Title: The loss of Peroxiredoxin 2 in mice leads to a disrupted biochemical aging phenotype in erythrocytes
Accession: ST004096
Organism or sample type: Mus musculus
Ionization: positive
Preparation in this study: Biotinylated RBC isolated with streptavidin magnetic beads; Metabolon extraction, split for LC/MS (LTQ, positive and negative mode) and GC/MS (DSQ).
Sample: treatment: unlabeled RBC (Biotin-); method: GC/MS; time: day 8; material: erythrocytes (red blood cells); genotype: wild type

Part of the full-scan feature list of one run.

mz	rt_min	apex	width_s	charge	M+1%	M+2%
340.2	14.51	6.7e4	3	-	-	-
133.9	14.51	7.5e4	1	-	-	-
265.1	14.51	1.1e5	4	-	-	-
431.1	14.52	7.3e4	2	-	-	-
280.1	14.52	1.0e5	3	-	-	-
267.2	14.53	1.9e5	2	-	-	-
264.6	14.53	7.3e4	2	-	-	-
81.0	14.53	7.5e4	1	-	-	-
210.1	14.53	6.5e4	3	-	-	-
343.0	14.54	1.1e5	9	1	20	18
145.5	14.54	6.6e4	1	-	-	-
72.3	14.54	2.6e5	2	-	-	-
149.1	14.54	8.9e4	4	-	-	-
205.2	14.55	1.2e5	6	-	-	-
339.1	14.56	6.5e4	1	-	-	-
354.9	14.56	1.3e5	1	-	-	-
279.9	14.56	1.1e5	2	-	-	-
340.3	14.56	8.4e4	2	-	-	-
266.3	14.56	8.2e4	2	-	-	-
71.6	14.56	8.1e4	1	-	-	-
205.9	14.57	1.7e5	6	-	-	-
77.1	14.57	9.0e4	2	-	-	-
72.3	14.57	1.6e5	1	-	-	-
220.6	14.57	8.0e4	3	-	-	-
132.1	14.58	6.2e4	2	-	-	-
265.0	14.58	1.2e5	1	-	-	-
430.8	14.58	8.1e4	1	-	-	-
223.1	14.59	6.9e4	2	-	-	-
355.2	14.59	1.2e5	3	-	-	-
192.3	14.60	1.2e5	2	-	-	-
299.1	14.61	1.4e5	5	1	27	-
327.9	14.61	7.5e4	1	-	-	-
202.2	14.61	6.2e4	1	-	-	-
343.3	14.61	9.2e4	3	-	-	-
431.1	14.61	6.2e4	1	-	-	-
280.2	14.62	1.1e5	6	-	-	-
135.2	14.62	1.2e5	1	-	-	-
149.1	14.63	9.0e4	2	-	-	-
95.5	14.63	6.8e4	2	-	-	-
97.1	14.63	8.8e4	2	-	-	-
72.1	14.64	1.5e5	3	-	-	-
339.8	14.64	8.3e4	4	-	-	-
134.7	14.64	7.6e4	2	-	-	-
190.2	14.65	7.6e4	2	-	-	-
133.0	14.65	3.1e5	2	-	-	-
119.1	14.65	1.7e5	1	-	-	-
135.2	14.65	1.1e5	2	-	-	-
357.2	14.65	7.1e4	2	-	-	-
254.4	14.65	6.3e4	1	-	-	-
268.2	14.66	8.1e4	5	-	-	-
205.5	14.66	1.3e5	4	-	-	-
327.2	14.66	1.1e5	1	-	-	-
340.2	14.66	8.9e4	3	-	-	-
280.4	14.67	1.3e5	3	-	-	-
298.8	14.67	8.0e4	2	-	-	-
71.6	14.67	6.2e4	2	-	-	-
205.7	14.68	1.3e5	1	-	-	-
265.2	14.70	1.1e5	1	-	-	-
266.2	14.70	8.3e4	8	-	-	-
372.5	14.71	2.6e5	1	-	-	-
357.2	14.71	1.7e5	2	-	-	-
371.1	14.71	1.4e5	2	-	-	-
463.7	14.71	7.4e4	2	-	-	-
292.4	14.71	6.3e4	2	-	-	-
340.6	14.71	2.8e5	2	-	-	-
463.4	14.71	2.1e5	2	-	-	-
356.3	14.71	2.0e5	2	-	-	-
289.3	14.71	1.8e5	2	-	-	-
62.1	14.71	1.0e5	2	-	-	-
277.3	14.71	9.4e4	2	1	29	-
88.0	14.71	8.6e4	2	-	-	-
316.4	14.71	8.0e4	1	-	-	-
431.2	14.71	7.7e4	5	1	28	-
343.1	14.71	2.9e5	2	1	38	-
180.2	14.71	2.8e5	2	-	-	-
140.1	14.71	2.0e5	2	-	-	-
60.1	14.71	1.5e5	2	-	-	-
317.3	14.71	1.5e5	1	-	-	-
311.9	14.71	1.0e5	2	-	-	-
234.3	14.72	3.1e5	2	-	-	-
235.3	14.72	3.0e5	2	-	-	-
168.2	14.72	2.8e5	2	-	-	-
342.1	14.72	2.6e5	4	-	-	-
351.3	14.72	2.3e5	2	-	-	-
232.4	14.72	2.0e5	2	-	-	-
243.3	14.72	1.9e5	2	-	-	-
239.1	14.72	1.9e5	2	-	-	-
236.3	14.72	1.2e5	2	-	-	-
322.3	14.72	1.1e5	1	-	-	-
323.3	14.72	1.1e5	2	-	-	-
430.1	14.72	1.0e5	2	-	-	-
295.3	14.72	9.4e4	2	-	-	-
296.3	14.72	8.9e4	2	-	-	-
244.1	14.72	8.7e4	2	-	-	-
286.4	14.72	8.4e4	2	-	-	-
452.9	14.72	7.7e4	1	-	-	-
304.2	14.72	6.8e4	1	-	-	-
252.0	14.72	6.8e4	2	-	-	-
442.7	14.72	3.1e5	1	-	-	-
456.4	14.72	3.1e5	2	-	-	-
314.3	14.72	2.8e5	2	-	-	-
90.0	14.72	2.7e5	1	-	-	-
244.4	14.72	2.7e5	2	-	-	-
65.2	14.72	2.6e5	1	-	-	-
170.2	14.72	2.5e5	2	-	-	-
253.1	14.72	2.5e5	2	-	-	-
300.4	14.72	2.5e5	2	-	-	-
100.2	14.72	2.5e5	2	-	-	-
312.5	14.72	2.4e5	2	-	-	-
198.2	14.72	2.4e5	2	-	-	-
365.8	14.72	2.3e5	1	-	-	-
313.3	14.72	2.3e5	1	-	-	-
66.0	14.72	2.1e5	1	-	-	-
287.3	14.72	2.0e5	1	-	-	-
258.4	14.72	2.0e5	1	-	-	-
323.9	14.72	1.9e5	2	-	-	-
242.2	14.72	1.9e5	1	-	-	-
239.5	14.72	1.9e5	2	-	-	-
345.4	14.72	1.8e5	1	-	-	-
271.2	14.72	1.7e5	2	-	-	-
297.3	14.72	1.7e5	2	1	30	-
416.2	14.72	1.6e5	1	1	27	-
267.1	14.72	1.6e5	4	-	-	-
303.4	14.72	1.6e5	2	-	-	-
365.0	14.72	1.5e5	2	-	-	-
225.2	14.72	1.5e5	2	-	-	-
252.5	14.72	1.4e5	2	-	-	-
269.1	14.72	1.3e5	2	-	-	-
288.3	14.72	1.3e5	2	-	-	-
87.1	14.72	1.3e5	2	-	-	-
226.3	14.72	1.2e5	2	-	-	-
315.2	14.72	1.1e5	3	-	-	-
279.9	14.72	1.1e5	2	-	-	-
338.7	14.72	1.0e5	1	-	-	-
415.1	14.72	1.0e5	2	-	-	-
238.4	14.72	1.0e5	1	-	-	-
224.1	14.72	9.7e4	1	-	-	-
320.5	14.72	9.6e4	1	-	-	-
318.2	14.72	8.7e4	2	-	-	-
295.7	14.72	8.6e4	2	-	-	-
364.1	14.72	8.5e4	2	-	-	-
349.0	14.72	8.3e4	2	-	-	-
344.0	14.72	8.1e4	3	-	-	-
347.1	14.72	7.5e4	1	-	-	-
346.4	14.72	7.2e4	1	-	-	-
455.0	14.72	6.9e4	2	-	-	-
268.2	14.72	6.3e4	3	-	-	-
184.2	14.73	3.1e5	1	-	-	-
230.2	14.73	2.8e5	2	-	-	-
457.1	14.73	2.6e5	1	-	-	-
210.2	14.73	2.4e5	2	-	-	-
350.3	14.73	2.0e5	1	-	-	-
250.1	14.73	1.9e5	2	-	-	-
240.3	14.73	1.5e5	2	-	-	-
364.4	14.73	1.5e5	2	-	-	-
102.1	14.73	1.4e5	1	-	-	-
321.5	14.73	1.4e5	2	-	-	-
387.4	14.73	9.2e4	1	-	-	-
401.3	14.73	8.3e4	1	-	-	-
236.7	14.73	8.1e4	1	-	-	-
290.4	14.73	6.8e4	1	-	-	-
319.1	14.73	6.5e4	2	-	-	-
52.2	14.73	6.4e4	2	-	-	-
237.3	14.73	6.3e4	3	-	-	-
425.4	14.73	6.2e4	1	-	-	-
265.0	14.73	1.4e5	2	-	-	-
245.7	14.73	1.1e5	2	-	-	-
204.8	14.74	1.4e5	1	-	-	-
210.9	14.75	6.6e4	1	-	-	-
280.6	14.75	2.1e5	3	-	-	-
266.8	14.76	1.5e5	1	-	-	-
399.2	14.76	6.2e4	5	-	-	-
340.3	14.76	1.1e5	2	-	-	-
326.7	14.77	9.0e4	2	-	-	-
355.7	14.77	6.5e4	1	-	-	-
204.2	14.77	9.8e4	2	-	-	-
128.7	14.78	1.8e5	2	-	-	-
90.8	14.78	8.4e4	3	-	-	-
78.1	14.78	7.2e4	2	-	-	-
92.6	14.78	6.4e4	2	-	-	-
71.2	14.78	1.2e5	2	-	-	-
268.1	14.79	6.7e4	2	-	-	-
415.1	14.79	7.3e4	2	-	-	-
367.9	14.79	6.8e4	3	-	-	-
339.8	14.79	6.7e4	4	-	-	-
249.2	14.80	1.1e5	3	-	-	-
205.6	14.81	2.0e5	1	-	-	-
220.8	14.81	9.3e4	3	-	-	-
251.0	14.81	6.9e4	7	-	-	-
125.2	14.81	7.5e4	1	-	-	-
116.0	14.81	6.3e4	1	-	-	-
165.0	14.81	7.1e4	2	-	-	-
194.1	14.81	6.2e4	6	-	-	-
356.0	14.82	7.6e4	2	-	-	-
429.1	14.82	1.7e5	10	-	-	-
313.3	14.82	6.3e4	2	-	-	-
222.2	14.83	6.4e4	2	-	-	-
353.2	14.83	6.3e4	2	-	-	-
205.1	14.84	1.7e5	4	-	-	-
328.1	14.84	7.3e4	4	-	-	-
145.9	14.84	7.1e4	2	-	-	-
269.1	14.84	6.4e4	3	1	23	-
176.7	14.85	1.2e5	1	-	-	-
430.3	14.85	1.0e5	1	-	-	-
279.9	14.85	9.5e4	1	-	-	-
340.6	14.85	1.8e5	2	-	-	-
114.6	14.85	7.5e4	2	-	-	-
163.0	14.86	6.7e4	2	-	-	-
250.2	14.86	6.4e4	2	-	-	-
326.1	14.86	1.0e5	2	-	-	-
266.1	14.86	9.7e4	1	-	-	-
340.1	14.87	6.4e4	3	-	-	-
195.1	14.87	6.3e4	1	-	-	-
95.5	14.87	1.3e5	4	-	-	-
279.4	14.87	6.5e4	2	-	-	-
96.9	14.88	1.0e5	2	-	-	-
178.9	14.88	7.0e4	1	-	-	-
132.3	14.89	1.0e5	5	-	-	-
121.0	14.89	9.4e4	1	-	-	-
220.7	14.89	7.8e4	2	-	-	-
299.2	14.90	8.8e4	3	1	33	25
428.8	14.90	8.1e4	2	-	-	-
163.1	14.91	6.9e4	3	-	-	-
327.0	14.91	1.7e5	9	-	-	-
190.2	14.91	7.8e4	3	-	-	-
204.4	14.93	1.0e5	2	-	-	-
219.2	14.93	8.0e4	1	-	-	-
134.3	14.93	8.4e4	3	-	-	-
135.1	14.93	1.1e5	5	-	-	-
328.1	14.93	1.0e5	1	-	-	-
146.4	14.94	1.5e5	4	-	-	-
280.3	14.94	9.6e4	6	-	-	-
210.1	14.94	6.9e4	4	-	-	-
115.0	14.94	6.3e4	2	-	-	-
222.1	14.94	6.2e4	1	-	-	-
325.5	14.94	1.1e5	1	-	-	-
70.4	14.94	6.9e4	1	-	-	-
284.5	14.94	6.2e4	2	-	-	-
95.8	14.95	2.1e5	6	-	-	-
311.1	14.95	7.2e4	2	-	-	-
197.1	14.95	6.3e4	2	-	-	-
149.2	14.96	8.6e4	3	-	-	-
266.8	14.96	7.0e4	2	-	-	-
279.3	14.96	6.9e4	3	-	-	-
206.1	14.96	3.2e5	1	-	-	-
342.9	14.96	8.1e4	2	-	-	-
71.3	14.96	8.0e4	6	-	-	-
103.1	14.96	6.7e4	2	-	-	-
220.5	14.96	7.1e4	3	-	-	-
72.4	14.97	2.5e5	4	-	-	-
145.1	14.97	1.1e5	3	-	-	-
415.2	14.97	6.4e4	4	-	-	-
176.2	14.97	6.3e4	1	-	-	-
356.1	14.98	7.4e4	4	-	-	-
96.7	14.99	8.3e4	2	-	-	-
129.9	14.99	7.8e4	2	-	-	-
268.8	14.99	6.6e4	3	-	-	-
129.1	14.99	1.4e5	2	-	-	-
356.3	14.99	6.9e4	2	-	-	-
144.6	14.99	6.7e4	2	-	-	-
343.1	15.00	1.7e5	5	-	-	-
95.1	15.00	9.9e4	1	-	-	-
145.5	15.00	6.9e4	9	-	-	-
163.1	15.00	6.7e4	2	-	-	-
70.9	15.00	6.4e4	2	-	-	-
189.1	15.00	8.7e4	2	-	-	-
67.0	15.00	7.1e4	2	-	-	-
77.9	15.00	6.8e4	2	-	-	-
161.2	15.00	6.3e4	4	-	-	-
313.2	15.01	7.8e4	2	1	26	-
97.1	15.01	7.8e4	2	-	-	-
401.0	15.01	8.1e4	2	-	-	-
190.5	15.02	1.5e5	3	-	-	-
268.2	15.02	7.5e4	2	-	-	-
428.4	15.02	8.5e4	1	-	-	-
266.0	15.03	9.0e4	2	-	-	-
430.2	15.03	6.9e4	6	-	-	-
280.1	15.03	8.0e4	1	-	-	-
210.1	15.04	9.5e4	7	-	-	-
77.0	15.04	7.0e4	4	-	-	-
356.2	15.04	8.7e4	2	-	-	-
72.0	15.05	1.5e5	3	-	-	-
249.1	15.05	9.7e4	1	-	-	-
222.3	15.05	7.6e4	2	-	-	-
70.7	15.06	7.1e4	2	-	-	-
279.6	15.06	7.0e4	2	-	-	-
132.0	15.06	6.5e4	2	-	-	-
165.0	15.06	6.3e4	2	-	-	-
280.6	15.06	2.0e5	2	-	-	-
95.1	15.06	9.4e4	1	-	-	-
325.9	15.07	8.5e4	1	-	-	-
311.0	15.07	6.2e4	2	-	-	-
429.4	15.08	1.1e5	1	-	-	-
132.4	15.08	1.1e5	2	-	-	-
77.7	15.08	6.6e4	3	-	-	-
204.9	15.09	1.1e5	2	-	-	-
129.1	15.09	8.3e4	2	-	-	-
72.3	15.09	1.9e5	3	-	-	-
340.3	15.10	1.2e5	2	-	-	-
134.1	15.10	7.8e4	2	-	-	-
149.1	15.10	1.0e5	3	-	-	-
177.1	15.11	1.2e5	2	-	-	-
77.0	15.11	9.4e4	4	-	-	-
96.9	15.11	6.5e4	3	-	-	-
146.5	15.11	2.0e5	2	-	-	-
178.8	15.11	7.8e4	2	-	-	-
401.1	15.12	7.0e4	2	1	44	-
179.1	15.12	6.5e4	4	-	-	-
295.1	15.12	6.2e4	1	-	-	-
265.0	15.13	1.1e5	1	-	-	-
266.7	15.13	7.3e4	2	-	-	-
431.2	15.13	7.0e4	6	-	-	-
251.0	15.13	7.5e4	2	-	-	-
278.8	15.13	6.4e4	1	-	-	-
195.1	15.14	7.7e4	2	-	-	-
279.3	15.14	6.3e4	2	-	-	-
339.1	15.14	6.2e4	5	-	-	-
146.1	15.15	8.2e4	11	-	-	-
95.2	15.15	7.6e4	1	-	-	-
203.4	15.15	7.1e4	5	-	-	-
204.8	15.15	1.1e5	1	-	-	-
148.0	15.15	8.5e4	2	-	-	-
132.1	15.15	7.9e4	3	-	-	-
416.0	15.17	6.3e4	2	1	28	-
190.7	15.18	1.5e5	3	-	-	-
249.1	15.18	7.8e4	4	-	-	-
133.2	15.18	1.7e5	2	-	-	-
135.1	15.18	1.1e5	4	-	-	-
415.1	15.18	1.0e5	8	-	-	-
253.0	15.18	6.8e4	2	-	-	-
193.9	15.18	6.6e4	1	-	-	-
95.1	15.18	9.0e4	2	-	-	-
55.1	15.18	8.7e4	2	-	-	-
210.1	15.19	1.1e5	2	-	-	-
326.1	15.20	7.1e4	7	-	-	-
340.4	15.20	7.1e4	3	-	-	-
265.1	15.20	1.6e5	5	-	-	-
430.3	15.20	9.6e4	2	-	-	-
134.0	15.20	8.3e4	2	-	-	-
178.1	15.21	6.6e4	1	-	-	-
280.3	15.21	1.4e5	2	-	-	-
129.1	15.21	6.2e4	7	-	-	-
205.9	15.22	1.8e5	2	-	-	-
96.9	15.22	7.2e4	3	-	-	-
220.3	15.22	6.7e4	2	-	-	-
324.1	15.22	1.1e5	1	-	-	-
204.7	15.22	9.8e4	2	-	-	-
135.2	15.23	1.2e5	2	-	-	-
356.3	15.23	6.3e4	2	-	-	-
253.0	15.23	6.3e4	2	-	-	-
429.1	15.23	1.5e5	4	-	-	-
295.2	15.23	6.5e4	2	-	-	-
398.7	15.23	6.3e4	2	-	-	-
72.1	15.23	1.9e5	1	-	-	-
343.1	15.23	1.2e5	2	-	-	-
339.7	15.24	6.3e4	2	-	-	-
191.2	15.24	2.2e5	5	-	-	-
269.1	15.24	1.2e5	1	-	-	-
59.1	15.24	1.0e5	3	-	-	-
128.9	15.24	9.8e4	2	-	-	-
279.7	15.24	7.4e4	2	-	-	-
195.4	15.25	8.9e4	2	-	-	-
430.2	15.25	6.8e4	3	-	-	-
237.0	15.25	8.0e4	1	-	-	-
146.5	15.25	2.1e5	1	-	-	-
264.7	15.25	8.1e4	3	-	-	-
194.1	15.26	9.1e4	1	-	-	-
55.1	15.26	7.5e4	3	-	-	-
356.1	15.27	9.3e4	1	-	-	-
266.1	15.27	7.5e4	1	-	-	-
130.5	15.27	6.6e4	1	-	-	-
134.1	15.28	7.7e4	1	-	-	-
203.3	15.28	7.7e4	3	-	-	-
285.1	15.28	7.9e4	1	-	-	-
253.3	15.28	6.7e4	2	-	-	-
248.9	15.28	8.9e4	10	-	-	-
131.1	15.28	8.9e4	1	-	-	-
96.0	15.29	3.0e5	2	-	-	-
117.0	15.29	9.9e4	2	-	-	-
204.3	15.30	8.8e4	4	-	-	-
250.9	15.30	7.5e4	2	-	-	-
119.0	15.30	1.2e5	2	-	-	-
135.0	15.30	8.8e4	2	-	-	-
279.7	15.30	7.9e4	1	-	-	-
115.1	15.30	6.7e4	1	-	-	-
190.6	15.31	2.2e5	1	-	-	-
96.9	15.31	8.0e4	2	-	-	-
78.1	15.31	6.3e4	1	-	-	-
145.8	15.32	8.1e4	2	-	-	-
327.9	15.32	7.4e4	1	-	-	-
95.3	15.32	6.3e4	2	-	-	-
222.1	15.32	6.2e4	4	-	-	-
133.1	15.33	2.4e5	11	-	-	-
340.4	15.33	1.0e5	3	-	-	-
210.1	15.33	6.3e4	5	-	-	-
72.0	15.33	1.2e5	2	-	-	-
326.1	15.34	7.9e4	3	-	-	-
135.3	15.34	6.6e4	1	-	-	-
268.1	15.34	8.0e4	1	-	-	-
356.2	15.34	6.2e4	5	-	-	-
